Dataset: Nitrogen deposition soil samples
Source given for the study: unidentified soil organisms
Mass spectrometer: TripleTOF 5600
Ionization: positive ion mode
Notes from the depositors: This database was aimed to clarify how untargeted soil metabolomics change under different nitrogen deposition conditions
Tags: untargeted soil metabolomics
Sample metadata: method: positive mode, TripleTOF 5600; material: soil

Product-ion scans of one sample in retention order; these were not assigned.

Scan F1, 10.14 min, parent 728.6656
[
728.657, 6;
692.622, 4;
683.604, 41;
665.598, 100;
401.354, 29;
384.328, 40;
355.303, 5
]

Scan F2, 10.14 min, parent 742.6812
[
707.594, 6;
706.632, 5;
683.662, 5;
683.642, 8;
683.612, 20;
665.598, 100;
647.635, 10;
401.353, 25;
384.328, 37;
367.301, 4;
355.296, 10
]

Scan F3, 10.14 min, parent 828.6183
[
828.623, 100;
793.640, 3;
793.571, 4;
761.551, 26;
743.566, 6;
743.537, 10;
725.564, 3;
725.526, 4;
479.335, 7;
461.324, 60;
443.340, 3;
443.314, 8;
389.305, 4;
319.227, 3;
301.219, 3;
265.184, 4;
125.097, 4
]

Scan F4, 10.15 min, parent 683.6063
[
665.596, 100;
647.637, 17;
620.622, 5;
401.352, 36;
384.328, 50;
381.381, 7;
355.300, 5
]

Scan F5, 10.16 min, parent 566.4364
[
566.438, 100;
549.534, 15;
549.498, 15;
549.375, 8;
548.488, 8;
531.518, 15;
531.492, 26;
531.458, 7;
531.428, 15;
530.501, 34;
309.272, 9;
282.276, 11;
201.160, 2;
189.094, 2;
163.076, 8;
147.082, 4;
135.078, 2;
121.067, 3;
119.087, 4
]

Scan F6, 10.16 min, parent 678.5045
[
678.512, 48;
661.441, 12;
660.605, 39;
660.562, 24;
660.515, 8;
642.577, 31;
615.501, 13;
615.486, 8;
397.342, 100;
395.370, 12;
359.256, 27;
277.214, 8;
267.214, 22;
262.250, 20;
217.154, 4;
201.159, 9;
177.131, 6;
147.075, 13;
133.097, 7;
121.101, 12;
121.063, 9;
80.052, 7
]

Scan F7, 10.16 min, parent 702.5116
[
685.618, 9;
684.612, 21;
667.607, 27;
666.597, 100;
639.581, 8;
403.368, 5;
402.355, 24;
401.352, 20;
386.339, 7;
385.330, 35;
384.326, 19
]

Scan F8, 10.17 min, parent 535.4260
[
535.424, 84;
518.219, 5;
415.035, 28;
341.024, 25;
339.237, 8;
332.290, 100;
326.956, 19;
297.195, 5;
290.246, 75;
281.046, 51;
265.019, 15;
248.988, 7;
248.198, 89;
173.080, 14;
147.065, 8;
136.109, 9;
107.082, 10;
94.066, 13;
73.044, 7
]

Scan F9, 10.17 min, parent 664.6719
[
646.630, 100;
382.386, 20;
381.383, 18;
365.360, 7;
364.360, 4
]

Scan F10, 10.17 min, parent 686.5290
[
669.654, 8;
669.626, 14;
668.612, 100;
668.505, 5;
646.631, 6;
633.547, 5;
506.465, 8;
404.374, 10;
403.373, 14;
402.353, 15;
401.351, 7;
387.343, 38;
386.340, 48;
385.328, 21;
384.331, 11;
384.313, 4;
382.386, 8;
262.255, 7;
122.097, 4;
105.069, 6
]

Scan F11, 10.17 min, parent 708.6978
[
690.567, 18;
686.641, 13;
686.612, 33;
663.638, 56;
645.626, 100;
386.346, 10;
381.384, 20;
364.359, 5
]

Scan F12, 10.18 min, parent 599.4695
[
581.576, 7;
581.465, 5;
564.468, 11;
411.359, 100
]

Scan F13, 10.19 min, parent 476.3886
[
397.369, 6;
397.354, 14;
397.331, 6;
347.162, 10;
179.180, 4;
147.083, 10;
121.065, 51;
109.102, 5;
95.084, 8;
91.053, 7;
85.105, 5;
81.069, 5;
80.051, 100
]

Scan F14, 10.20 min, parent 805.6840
[
805.682, 17;
409.344, 100;
397.346, 88;
313.252, 4;
287.263, 5;
275.277, 5;
269.184, 4;
147.079, 6;
121.066, 17;
83.085, 11
]

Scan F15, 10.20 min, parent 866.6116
[
866.604, 100;
849.684, 16;
849.670, 27;
849.591, 16;
848.643, 5;
848.609, 8;
831.685, 29;
831.649, 26;
831.611, 34;
813.716, 16;
813.622, 16;
803.593, 16;
561.448, 9;
559.427, 41;
542.527, 17;
521.508, 8;
470.311, 12;
467.292, 12;
433.335, 15;
309.243, 6;
161.132, 7;
121.099, 6
]

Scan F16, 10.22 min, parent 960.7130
[
925.644, 100;
907.713, 50;
774.632, 46;
774.597, 92;
613.471, 81;
95.082, 16
]

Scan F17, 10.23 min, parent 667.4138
[
649.654, 53;
649.602, 7;
649.528, 11;
621.442, 10;
621.403, 18;
599.469, 9;
599.420, 100;
429.359, 5;
407.350, 9;
386.356, 6;
386.330, 7;
385.396, 4;
384.412, 4;
384.332, 6;
355.301, 4;
105.068, 6
]

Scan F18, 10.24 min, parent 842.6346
[
842.628, 100;
824.713, 8;
824.643, 6;
807.717, 16;
775.589, 15;
775.560, 8;
775.533, 8;
764.480, 15;
757.563, 25;
703.507, 11;
680.647, 16;
680.610, 47;
662.600, 45;
662.564, 18;
644.572, 18;
475.439, 15;
461.347, 9;
461.320, 61;
407.384, 8;
367.245, 8;
247.167, 4;
121.102, 11
]

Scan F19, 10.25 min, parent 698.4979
[
698.504, 16;
682.484, 5;
681.461, 100;
680.647, 7;
680.598, 33;
663.569, 8;
662.631, 5;
662.618, 6;
662.573, 14;
645.590, 5;
635.513, 5;
413.322, 4;
119.085, 43
]

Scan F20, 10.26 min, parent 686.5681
[
686.571, 26;
669.636, 9;
669.615, 8;
668.606, 100;
668.576, 8;
668.533, 9;
651.554, 9;
609.480, 23;
429.364, 5;
407.378, 8;
404.373, 7;
404.356, 4;
403.364, 14;
402.359, 14;
401.346, 10;
387.345, 36;
386.339, 47;
385.330, 9;
384.324, 11;
355.286, 8;
165.091, 17;
105.069, 8
]

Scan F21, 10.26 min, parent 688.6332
[
671.605, 45;
670.635, 5;
670.595, 20;
670.519, 7;
653.591, 100;
653.541, 11;
508.478, 6;
401.348, 25;
389.345, 11;
387.349, 8;
384.328, 33;
372.324, 39;
355.304, 8
]

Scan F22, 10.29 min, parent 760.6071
[
760.607, 100;
701.621, 39;
683.611, 15;
665.597, 74;
498.376, 10;
480.373, 6;
401.353, 23;
384.326, 23;
236.152, 3
]

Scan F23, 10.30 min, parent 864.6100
[
846.636, 10;
829.678, 27;
829.624, 13;
829.575, 7;
811.593, 10;
799.569, 28;
799.531, 100;
799.499, 38;
793.666, 10;
521.308, 20;
519.385, 11;
519.308, 13;
519.277, 11;
417.410, 5
]

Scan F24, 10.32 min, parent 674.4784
[
657.616, 6;
657.588, 16;
639.581, 100;
533.455, 19;
401.356, 19;
384.324, 29;
375.359, 5;
375.334, 14;
358.308, 36;
355.303, 6
]

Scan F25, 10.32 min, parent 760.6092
[
760.606, 99;
725.584, 7;
701.614, 50;
683.598, 18;
665.597, 100;
500.390, 5;
498.382, 5;
401.352, 29;
384.324, 36
]

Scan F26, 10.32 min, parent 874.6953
[
857.634, 57;
857.602, 38;
839.668, 45;
839.571, 38;
838.646, 30;
825.568, 67;
821.605, 59;
760.629, 100;
760.585, 79;
712.618, 31;
694.590, 34;
681.652, 27;
665.610, 87;
665.584, 53;
498.386, 52;
411.350, 32;
401.355, 57;
394.402, 21;
384.327, 36;
381.300, 20;
355.298, 29;
236.134, 32
]

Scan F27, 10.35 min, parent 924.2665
[
924.272, 66;
889.262, 6;
889.223, 15;
519.140, 9;
503.111, 5;
445.120, 48;
429.087, 48;
415.032, 9;
411.372, 7;
371.101, 60;
355.070, 100;
341.018, 26;
297.082, 6;
281.049, 24;
266.998, 11;
223.064, 8;
221.085, 7
]

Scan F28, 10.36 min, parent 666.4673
[
666.469, 60;
648.655, 100;
648.625, 33;
648.585, 8;
648.526, 5;
631.529, 7;
607.389, 23;
551.338, 16;
551.310, 10;
495.253, 13;
439.205, 12;
437.356, 5;
402.366, 13;
385.322, 12;
384.399, 16;
383.409, 11;
383.383, 5;
382.385, 8;
381.382, 6;
367.376, 5;
100.112, 9
]

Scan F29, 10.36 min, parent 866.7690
[
831.683, 4;
813.555, 4;
456.422, 10;
456.402, 6;
423.363, 6;
413.370, 6;
412.349, 14;
411.382, 20;
411.360, 100;
313.282, 5;
289.290, 6;
121.063, 5
]

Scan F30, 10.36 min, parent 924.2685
[
924.268, 99;
889.248, 8;
889.213, 31;
889.190, 5;
866.594, 5;
651.155, 7;
519.127, 8;
503.104, 9;
445.120, 52;
429.089, 84;
415.032, 6;
371.100, 83;
355.070, 100;
341.017, 35;
297.078, 12;
281.052, 30;
266.997, 14;
223.062, 9
]
